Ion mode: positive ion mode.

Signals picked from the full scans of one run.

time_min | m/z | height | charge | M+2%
9.99 | 208.942 | 4.1e0 | - | -
10.00 | 183.082 | 7.1e0 | - | -
10.00 | 149.948 | 3.0e0 | - | -
10.01 | 169.981 | 1.0e1 | - | -
10.01 | 236.956 | 4.1e0 | - | -
10.05 | 143.964 | 1.9e1 | - | -
10.05 | 102.022 | 6.1e0 | - | -
10.05 | 128.955 | 3.7e1 | - | -
10.05 | 182.987 | 2.7e1 | - | -
10.05 | 139.995 | 2.6e1 | - | -
10.05 | 415.229 | 1.1e1 | - | -
10.05 | 101.515 | 5.1e0 | - | -
10.06 | 173.011 | 4.1e0 | - | -
10.07 | 111.523 | 1.3e1 | - | -
10.08 | 158.006 | 1.0e1 | - | -
10.09 | 186.961 | 2.7e1 | - | -
10.09 | 102.094 | 2.1e1 | - | -
10.10 | 241.885 | 2.0e1 | - | -
10.10 | 142.963 | 1.0e1 | - | -
10.10 | 138.979 | 4.4e0 | - | -
10.10 | 184.988 | 1.7e1 | - | -
10.10 | 130.011 | 8.1e0 | - | -
10.12 | 101.074 | 7.1e0 | - | -
10.13 | 153.991 | 8.1e0 | - | -
10.13 | 110.522 | 7.1e0 | - | -
10.13 | 159.973 | 7.1e0 | - | -
10.13 | 147.974 | 4.1e0 | - | -
10.13 | 145.925 | 4.1e0 | - | -
10.14 | 171.991 | 4.1e0 | - | -
10.15 | 404.344 | 1.1e1 | - | -
10.15 | 109.105 | 4.1e0 | - | -
10.16 | 112.517 | 1.0e1 | - | -
10.16 | 498.315 | 7.1e0 | - | -
10.16 | 125.080 | 4.1e0 | - | -
10.16 | 243.896 | 8.1e0 | - | -
10.16 | 695.412 | 8.1e0 | - | -
10.18 | 699.354 | 1.9e1 | - | -
10.18 | 111.521 | 1.9e1 | - | -
10.18 | 731.280 | 1.2e1 | - | -
10.18 | 113.020 | 1.1e1 | - | -
10.19 | 446.259 | 9.1e0 | - | -
10.20 | 117.963 | 9.2e0 | - | -
10.21 | 460.275 | 1.4e1 | - | -
10.21 | 417.238 | 4.1e0 | - | -
10.21 | 261.231 | 1.0e1 | - | -
10.21 | 127.971 | 4.1e0 | - | -
10.22 | 115.968 | 2.0e1 | - | -
10.23 | 337.242 | 1.7e1 | - | -
10.23 | 112.520 | 1.0e1 | - | -
10.23 | 169.981 | 8.1e0 | - | -
10.23 | 146.979 | 5.1e0 | - | -
10.24 | 694.404 | 3.1e1 | - | -
10.24 | 381.268 | 2.7e1 | - | -
10.26 | 699.359 | 1.5e1 | - | -
10.28 | 130.970 | 2.8e1 | - | -
10.28 | 102.094 | 1.5e1 | - | -
10.28 | 111.521 | 1.3e1 | - | -
10.29 | 476.288 | 2.6e1 | - | -
10.29 | 171.996 | 7.1e0 | - | -
10.29 | 130.012 | 6.1e0 | - | -
10.30 | 497.311 | 1.8e1 | - | -
10.30 | 347.310 | 6.1e0 | - | -
10.32 | 140.958 | 6.1e0 | - | -
10.32 | 101.972 | 4.1e0 | - | -
10.32 | 260.897 | 4.1e0 | - | -
10.32 | 354.301 | 1.0e1 | - | -
10.34 | 147.972 | 5.2e0 | - | -
10.35 | 186.966 | 3.0e1 | - | -
10.35 | 135.123 | 1.2e1 | - | -
10.35 | 242.888 | 7.8e0 | - | -
10.35 | 110.523 | 5.4e0 | - | -
10.36 | 130.008 | 6.1e0 | - | -
10.37 | 476.277 | 2.8e1 | - | -
10.37 | 114.977 | 6.1e0 | - | -
10.37 | 111.116 | 4.1e0 | - | -
10.37 | 366.660 | 3.0e0 | - | -
10.39 | 139.992 | 2.6e1 | - | -
10.39 | 109.522 | 4.1e0 | - | -
10.40 | 404.341 | 1.4e1 | - | -
10.40 | 286.125 | 4.1e0 | - | -
10.41 | 112.967 | 8.2e0 | - | -
10.41 | 144.986 | 7.3e0 | - | -
10.42 | 143.958 | 1.3e1 | - | -
10.42 | 493.302 | 3.0e0 | - | -
10.43 | 699.358 | 3.1e1 | - | -
10.43 | 229.136 | 4.1e0 | - | -
10.43 | 730.282 | 3.2e1 | 1 | -
10.43 | 367.150 | 2.1e1 | - | -
10.44 | 113.018 | 1.4e1 | - | -
10.45 | 115.967 | 1.8e1 | - | -
10.45 | 184.988 | 1.8e1 | - | -
10.45 | 677.373 | 1.0e1 | - | -
10.45 | 146.981 | 5.1e0 | - | -
10.46 | 111.522 | 2.1e1 | - | -
10.46 | 101.080 | 6.1e0 | - | -
10.46 | 153.989 | 4.1e0 | - | -
10.47 | 201.011 | 1.9e1 | - | -
10.47 | 112.959 | 9.3e0 | - | -
10.47 | 145.964 | 8.1e0 | - | -
10.47 | 569.253 | 6.1e0 | - | -
